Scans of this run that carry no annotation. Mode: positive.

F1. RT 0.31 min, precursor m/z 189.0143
84.080 36
114.062 20
114.091 9
128.067 14
129.100 23
130.085 12
142.082 14
147.113 8
149.015 8
189.013 100

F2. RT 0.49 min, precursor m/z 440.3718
86.096 15
132.101 100
133.101 5
137.044 3
231.082 34

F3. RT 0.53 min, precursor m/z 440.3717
86.097 10
132.100 100
133.104 4
231.081 30

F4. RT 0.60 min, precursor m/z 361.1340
132.098 11
145.045 5
153.040 100
154.027 6
154.044 8
182.081 11
184.081 5
231.082 28
258.049 5
323.037 12

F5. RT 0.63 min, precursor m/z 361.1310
86.093 17
129.077 14
132.100 38
153.039 100
154.046 16
182.076 19
184.962 17
231.083 93
298.995 19
323.041 25

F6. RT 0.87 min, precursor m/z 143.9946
84.959 100
98.976 60
99.977 10
102.969 7
116.984 44
117.978 15
142.125 16
143.991 33

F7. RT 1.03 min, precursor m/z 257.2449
98.975 21
129.103 23
132.956 21
155.973 55
173.983 100
174.984 25
215.991 30
229.216 19
239.144 35
257.246 50

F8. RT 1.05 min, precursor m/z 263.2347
123.115 9
133.106 9
177.106 8
181.059 8
241.160 8
245.224 11
255.068 9
256.945 8
257.116 8
263.234 100

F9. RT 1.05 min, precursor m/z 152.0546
109.988 6
128.019 16
130.964 5
132.955 6
134.058 7
134.101 7
135.028 34
135.074 7
152.056 100

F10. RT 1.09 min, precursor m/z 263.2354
81.070 11
149.134 15
155.972 12
161.136 13
166.165 15
179.180 15
222.108 13
233.086 13
246.249 12
263.235 100

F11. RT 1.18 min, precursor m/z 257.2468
98.975 12
116.073 18
132.956 18
155.973 49
173.983 100
174.985 12
191.965 14
192.980 13
215.995 15
223.073 12

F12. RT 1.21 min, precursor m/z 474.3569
120.079 53
121.088 3
149.056 3
166.049 4
166.085 100
167.088 13

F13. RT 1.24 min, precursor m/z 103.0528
84.960 5
103.055 100

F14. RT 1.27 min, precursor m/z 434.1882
127.081 6
140.066 5
201.064 7
201.080 6
266.098 9
269.083 6
289.020 5
291.035 6
395.247 6
434.190 100

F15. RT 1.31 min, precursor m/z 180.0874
95.980 11
98.972 9
116.993 9
130.089 7
139.963 17
157.973 13
158.014 14
160.953 8
172.124 10
180.087 100

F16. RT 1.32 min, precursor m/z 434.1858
124.038 6
169.098 8
232.115 5
235.122 4
239.045 6
244.105 5
306.126 5
349.917 4
432.238 5
434.187 100

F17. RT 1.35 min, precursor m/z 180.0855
86.090 8
98.975 16
111.966 6
135.029 6
137.077 8
139.965 9
163.037 14
164.116 6
175.985 8
180.087 100

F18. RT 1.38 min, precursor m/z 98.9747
97.956 5
98.509 10
98.975 100
99.042 9

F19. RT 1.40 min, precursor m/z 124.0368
78.034 9
124.038 100

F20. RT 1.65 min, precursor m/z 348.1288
86.096 44
156.078 24
197.126 28
214.058 34
229.115 55
303.106 42
305.681 30
315.164 29
346.187 57
348.131 100

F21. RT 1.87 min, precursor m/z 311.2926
81.068 37
111.118 32
197.125 48
245.231 51
247.239 50
263.236 37
265.250 34
309.145 32
309.276 30
311.294 100

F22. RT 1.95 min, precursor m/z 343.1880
86.098 31
110.069 21
155.085 22
213.119 30
284.134 18
299.095 19
326.161 22
341.162 33
341.211 23
343.184 100

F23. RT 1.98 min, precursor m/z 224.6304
86.095 36
110.100 27
120.081 46
129.099 55
161.109 28
185.099 24
191.111 25
192.077 27
196.118 100
200.149 27

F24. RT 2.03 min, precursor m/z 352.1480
120.081 91
129.101 64
159.074 53
171.148 89
187.066 53
203.098 62
223.107 71
333.153 49
350.144 79
350.172 100

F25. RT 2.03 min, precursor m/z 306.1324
86.097 35
136.077 17
147.112 15
160.075 20
187.076 16
204.088 16
206.077 22
304.129 15
304.166 29
306.132 100

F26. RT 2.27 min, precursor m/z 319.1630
86.095 36
102.088 32
130.064 32
173.126 15
194.082 13
201.083 14
219.113 21
259.066 14
317.212 67
319.167 100

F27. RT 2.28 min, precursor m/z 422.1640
86.097 16
150.055 13
151.038 13
166.084 14
178.049 31
179.031 40
298.087 11
358.113 100
359.120 18
376.115 14

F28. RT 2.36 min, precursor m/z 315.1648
86.094 10
114.065 65
120.078 7
129.104 8
205.109 7
215.142 12
227.136 7
260.092 8
313.169 11
315.162 100

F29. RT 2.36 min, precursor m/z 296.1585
105.046 37
110.067 37
120.078 51
125.896 31
162.100 86
180.097 78
181.104 52
212.147 37
258.135 37
296.160 100

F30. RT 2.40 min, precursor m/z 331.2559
86.097 73
136.073 26
142.084 26
177.064 29
185.162 46
213.155 42
239.059 30
297.111 100
315.116 52
329.146 28

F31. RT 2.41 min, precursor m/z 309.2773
120.080 47
123.116 65
137.098 62
146.026 55
149.135 74
246.236 52
251.086 91
263.239 100
265.254 55
307.162 65

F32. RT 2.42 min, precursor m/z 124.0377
90.888 8
113.963 21
124.036 100

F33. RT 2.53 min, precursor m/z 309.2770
81.072 58
86.095 100
120.080 71
136.061 85
245.222 83
246.229 78
263.232 93
265.176 71
265.254 54
309.278 92

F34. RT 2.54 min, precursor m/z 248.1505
119.047 4
120.055 3
129.136 4
155.117 9
225.089 36
226.091 8
227.146 4
229.200 21
230.200 3
248.150 100

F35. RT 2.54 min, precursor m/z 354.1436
86.100 23
102.059 20
114.066 17
152.069 17
159.113 19
191.066 14
281.126 25
293.131 14
352.169 15
354.143 100

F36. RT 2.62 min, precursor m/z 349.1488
86.093 35
114.064 100
179.070 26
204.057 26
249.121 34
267.147 27
297.120 35
333.139 35
347.143 30
347.189 37

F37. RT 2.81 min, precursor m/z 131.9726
86.096 100
88.014 22
90.947 27
121.022 12
129.027 28

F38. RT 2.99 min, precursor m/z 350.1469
86.096 6
130.063 100
131.067 16
157.101 5
191.110 5
205.090 5
221.091 8
295.149 5
346.158 4
350.148 38

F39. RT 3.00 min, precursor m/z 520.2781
136.072 14
149.059 10
206.116 30
425.250 18
432.240 11
441.447 12
517.949 10
518.239 12
518.284 24
520.277 100

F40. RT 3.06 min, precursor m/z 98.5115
86.005 30
87.003 100
90.128 39
96.008 24

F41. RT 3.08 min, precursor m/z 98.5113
86.988 48
87.005 100
96.010 83

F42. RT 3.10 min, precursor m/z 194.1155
88.038 13
116.059 13
131.004 15
147.981 14
149.020 14
172.025 13
182.111 12
183.120 23
190.001 18
194.113 100

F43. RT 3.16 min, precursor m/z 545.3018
110.072 30
136.071 29
171.072 20
187.104 37
213.120 33
215.099 26
407.197 21
438.257 63
542.298 24
545.303 100

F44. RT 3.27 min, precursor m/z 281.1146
107.046 25
121.064 18
130.053 16
133.062 15
161.055 19
162.061 19
238.069 16
263.095 22
272.118 15
281.115 100

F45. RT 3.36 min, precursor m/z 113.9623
90.946 10
113.961 100

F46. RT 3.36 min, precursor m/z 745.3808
120.080 15
133.061 31
136.074 14
183.145 27
270.103 20
316.149 14
398.163 15
414.232 39
434.223 14
745.385 100

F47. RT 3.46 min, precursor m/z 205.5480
126.028 21
151.072 14
167.024 15
169.018 14
170.055 14
171.042 21
185.037 24
189.040 16
194.042 100
203.044 100

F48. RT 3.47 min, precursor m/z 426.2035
126.092 5
180.100 100
181.104 7
222.086 5
305.185 59
306.186 9
339.039 5
367.041 5
424.224 6
424.265 11

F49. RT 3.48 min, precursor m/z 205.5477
101.057 43
115.054 23
128.117 22
169.130 36
178.117 68
183.046 31
190.020 27
194.043 35
194.117 34
203.053 100

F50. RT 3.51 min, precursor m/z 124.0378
117.942 5
124.038 100

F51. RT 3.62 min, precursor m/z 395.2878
203.103 16
287.073 22
322.716 23
339.212 19
342.233 33
377.228 22
377.283 23
378.218 23
392.394 16
395.292 100

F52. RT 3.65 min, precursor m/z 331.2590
133.100 21
137.060 17
163.135 16
207.067 14
208.141 16
285.127 20
287.149 15
311.099 21
315.117 14
331.259 100

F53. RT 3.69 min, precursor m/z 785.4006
86.096 18
132.083 49
213.120 48
260.142 13
288.137 38
322.134 17
387.206 76
573.282 45
574.294 22
785.405 100

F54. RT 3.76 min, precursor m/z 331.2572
84.081 24
123.082 15
137.127 18
173.088 15
277.209 28
288.142 20
313.221 18
323.661 15
329.116 26
331.255 100

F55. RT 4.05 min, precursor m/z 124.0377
78.033 8
84.962 7
99.948 9
124.037 100

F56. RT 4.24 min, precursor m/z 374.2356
109.099 16
131.085 19
261.220 20
279.230 15
280.236 24
295.199 18
338.253 21
355.253 17
372.190 20
374.234 100

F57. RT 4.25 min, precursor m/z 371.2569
81.069 15
119.082 15
121.097 11
157.099 20
175.110 11
212.159 11
252.186 10
353.246 100
354.247 26
371.260 97

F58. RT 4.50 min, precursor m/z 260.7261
97.064 27
104.990 36
157.075 28
177.001 21
186.964 25
227.164 23
243.217 100
251.782 22
252.226 23
259.121 20

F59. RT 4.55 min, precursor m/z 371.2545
161.132 21
211.143 20
243.183 26
301.132 22
353.250 39
354.250 33
355.260 31
369.182 23
369.258 21
371.250 100

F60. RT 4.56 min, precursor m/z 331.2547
125.098 32
229.048 44
258.051 43
259.202 36
270.062 58
271.131 42
277.218 54
310.160 38
315.043 100
316.049 87

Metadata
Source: Mus musculus
Instrument: maXis
Treatment: normal chow diet
Material: feces
Method: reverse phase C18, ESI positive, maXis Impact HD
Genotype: wild type
Health: NASH,lean, adenomas
Time: 11 months
Antibiotics: none
Strain: C57Bl/6
Extract: ethanol-water (9:1)
Dataset: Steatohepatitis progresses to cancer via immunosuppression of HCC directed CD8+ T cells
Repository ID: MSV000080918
